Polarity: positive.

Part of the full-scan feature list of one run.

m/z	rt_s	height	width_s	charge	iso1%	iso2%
169.982	440	1.4e1	4	-	-	-
100.511	441	1.4e1	5	-	-	-
112.518	441	9.1e0	7	-	-	-
201.014	442	2.1e1	7	-	-	-
111.987	443	2.1e1	9	-	-	-
182.984	445	2.3e1	5	-	-	-
269.175	445	1.3e1	4	-	-	-
169.981	446	1.6e1	7	-	-	-
142.971	446	1.1e1	4	-	-	-
159.971	447	1.2e1	4	-	-	-
100.511	447	1.6e1	9	-	-	-
117.960	447	9.1e0	5	-	-	-
166.138	448	1.3e1	4	-	-	-
511.196	449	1.0e1	3	-	-	-
130.969	449	3.5e1	5	-	-	-
403.153	449	9.1e0	4	-	-	-
128.957	450	4.2e1	7	-	-	-
112.020	450	3.3e1	13	-	-	-
102.096	451	2.4e1	19	-	-	-
107.083	452	1.7e1	3	-	-	-
128.953	452	2.9e1	7	-	-	-
195.592	452	1.0e1	4	-	-	-
348.278	453	5.7e1	6	-	-	-
613.294	453	4.1e1	5	-	-	-
135.121	453	4.0e1	3	-	-	-
489.363	453	3.7e1	4	-	-	-
167.146	453	3.6e1	5	-	-	-
133.108	453	3.5e1	6	-	-	-
267.067	453	3.3e1	3	-	-	-
684.480	453	2.8e1	4	-	-	-
607.463	453	2.5e1	4	-	-	-
699.442	453	2.2e1	3	-	-	-
395.166	453	9.1e0	4	-	-	-
159.121	453	5.4e1	6	-	-	-
362.299	453	5.1e1	7	-	-	-
376.312	453	4.2e1	7	-	-	-
685.451	453	3.8e1	5	-	-	-
1098.566	453	2.2e1	4	1	59	109
125.100	453	1.5e1	4	-	-	-
301.256	454	3.1e1	8	-	-	-
151.114	454	2.0e1	7	-	-	-
150.144	454	1.8e1	4	-	-	-
482.330	454	1.4e1	4	-	-	-
123.118	454	1.2e1	9	-	-	-
612.295	455	5.1e1	8	-	-	-
313.239	455	1.5e1	4	-	-	-
130.971	455	2.8e1	6	-	-	-
712.405	455	2.2e1	4	-	-	-
719.411	456	3.5e1	6	-	-	-
154.999	456	2.3e1	6	-	-	-
110.021	456	1.8e1	7	-	-	-
363.289	456	1.1e1	4	-	-	-
115.969	457	1.3e1	2	-	-	-
159.965	457	1.0e1	5	-	-	-
141.096	458	1.0e1	5	-	-	-
137.135	459	5.5e1	7	1	17	-
716.404	459	3.5e1	5	-	-	-
107.089	459	2.9e1	5	-	-	-
167.149	459	2.8e1	7	-	-	-
310.100	459	2.0e1	5	-	-	-
752.318	459	1.8e1	4	-	-	-
713.400	459	1.6e1	6	-	-	-
123.084	459	1.6e1	6	-	-	-
111.084	459	1.2e1	7	-	-	-
141.091	459	1.2e1	6	-	-	-
135.120	459	5.7e1	7	-	-	-
487.240	459	4.2e1	4	-	-	-
596.320	459	3.0e1	5	-	-	-
105.072	459	2.6e1	5	-	-	-
597.342	459	1.7e1	4	-	-	-
583.336	459	1.4e1	6	-	-	-
259.203	459	1.3e1	5	-	-	-
163.147	459	9.2e0	5	-	-	-
866.390	460	3.0e1	2	-	-	-
865.393	460	2.7e1	4	-	-	-
552.323	460	2.5e1	3	-	-	-
267.114	460	2.0e1	4	-	-	-
109.106	460	1.1e1	13	-	-	-
296.237	460	3.8e1	2	-	-	-
137.097	460	1.1e1	6	-	-	-
115.968	461	9.1e0	4	-	-	-
125.098	461	1.0e1	5	-	-	-
273.085	462	3.4e1	5	-	-	-
115.077	462	9.5e0	4	-	-	-
113.965	463	3.9e1	8	-	-	-
453.266	463	2.4e1	7	-	-	-
101.062	463	9.1e0	5	-	-	-
102.090	464	1.6e1	8	-	-	-
186.961	464	2.9e1	5	-	-	-
270.091	465	2.0e1	3	-	-	-
111.523	465	9.1e0	6	-	-	-
309.111	466	1.1e1	3	-	-	-
115.968	468	1.4e1	7	-	-	-
185.989	469	1.4e1	6	-	-	-
169.978	469	1.3e1	9	-	-	-
241.885	469	9.1e0	3	-	-	-
552.343	470	3.3e1	4	-	-	-
110.019	470	2.1e1	14	-	-	-
617.229	471	1.6e1	6	-	-	-
158.002	471	1.1e1	4	-	-	-
143.964	471	1.1e1	7	-	-	-
603.360	472	2.9e1	4	-	-	-
576.207	472	1.7e1	4	-	-	-
283.248	472	5.9e1	8	-	-	-
1223.561	472	1.8e1	4	-	-	-
680.272	473	4.2e1	4	-	-	-
641.254	473	3.0e1	4	-	-	-
142.976	473	9.7e0	4	-	-	-
302.262	473	3.9e1	5	-	-	-
640.254	473	3.1e1	5	-	-	-
679.263	474	3.3e1	8	-	-	-
641.240	474	2.8e1	4	-	-	-
312.122	474	2.0e1	7	-	-	-
523.282	474	1.2e1	4	-	-	-
172.000	474	1.1e1	11	-	-	-
513.281	474	4.8e1	5	-	-	-
547.290	474	4.7e1	4	1	45	-
112.019	474	3.7e1	21	-	-	-
485.293	474	3.5e1	6	-	-	-
565.303	474	2.9e1	3	-	-	-
169.979	474	1.0e1	5	-	-	-
576.217	475	9.1e0	4	-	-	-
155.000	475	3.4e1	3	-	-	-
511.277	475	1.9e1	5	-	-	-
583.315	475	1.3e1	5	-	-	-
127.037	475	1.2e1	9	-	-	-
111.523	475	1.1e1	4	-	-	-
130.970	476	4.5e1	22	-	-	-
486.295	476	1.1e1	4	-	-	-
113.017	477	1.0e1	4	-	-	-
636.227	478	2.2e1	4	-	-	-
513.280	478	2.2e1	3	-	-	-
547.299	479	2.8e1	3	-	-	-
553.325	479	1.0e1	7	-	-	-
566.300	479	1.0e1	4	-	-	-
608.315	479	1.8e1	3	-	-	-
485.282	479	1.3e1	5	-	-	-
145.934	480	1.2e1	4	-	-	-
158.007	480	1.3e1	4	-	-	-
155.003	481	2.7e1	4	-	-	-
112.963	481	1.1e1	9	-	-	-
583.304	481	9.1e0	8	-	-	-
128.956	482	5.0e1	33	-	-	-
257.234	482	4.1e1	2	-	-	-
532.298	482	2.2e1	8	-	-	-
111.520	482	1.2e1	4	-	-	-
640.251	483	1.8e1	5	-	-	-
130.968	484	3.1e1	3	-	-	-
102.094	484	2.0e1	14	-	-	-
169.979	485	1.6e1	6	-	-	-
111.985	485	1.6e1	7	-	-	-
529.277	485	1.1e1	4	-	-	-
100.509	486	1.5e1	4	-	-	-
158.006	486	1.2e1	9	-	-	-
155.002	486	3.6e1	4	-	-	-
186.963	487	3.2e1	15	-	-	-
100.511	488	2.1e1	15	-	-	-
143.958	489	1.2e1	4	-	-	-
115.968	490	2.0e1	21	-	-	-
186.960	490	3.3e1	7	-	-	-
182.988	490	2.8e1	3	-	-	-
111.525	490	1.5e1	7	-	-	-
110.020	491	2.6e1	43	-	-	-
143.972	492	9.1e0	3	-	-	-
201.011	492	1.9e1	7	-	-	-
117.959	492	1.0e1	3	-	-	-
241.895	493	1.5e1	6	-	-	-
112.518	493	9.3e0	4	-	-	-
137.990	494	1.1e1	7	-	-	-
111.988	495	1.6e1	4	-	-	-
228.198	497	3.4e1	8	-	-	-
117.941	497	9.1e0	3	-	-	-
158.000	498	1.2e1	5	-	-	-
503.238	499	1.0e1	4	-	-	-
128.956	499	3.8e1	6	-	-	-
102.095	500	1.4e1	5	-	-	-
241.888	501	1.4e1	5	-	-	-
114.967	501	1.0e1	4	-	-	-
182.986	501	2.5e1	8	-	-	-
130.971	502	4.2e1	17	-	-	-
547.281	502	2.1e1	8	-	-	-
600.334	503	1.2e1	4	-	-	-
111.984	504	2.2e1	11	-	-	-
102.091	504	1.2e1	5	-	-	-
139.994	505	1.7e1	8	-	-	-
140.995	505	9.8e0	3	-	-	-
155.003	506	3.5e1	20	-	-	-
228.204	506	1.3e1	4	-	-	-
130.971	508	4.2e1	25	-	-	-
100.513	509	2.2e1	9	-	-	-
158.001	509	1.5e1	8	-	-	-
113.062	509	9.1e0	6	-	-	-
201.016	510	1.8e1	4	-	-	-
291.195	511	9.1e0	3	-	-	-
110.023	511	2.3e1	6	-	-	-
130.015	514	1.0e1	4	-	-	-
102.092	514	1.7e1	5	-	-	-
115.968	514	1.7e1	16	-	-	-
111.985	515	1.7e1	6	-	-	-
100.510	515	1.9e1	4	-	-	-
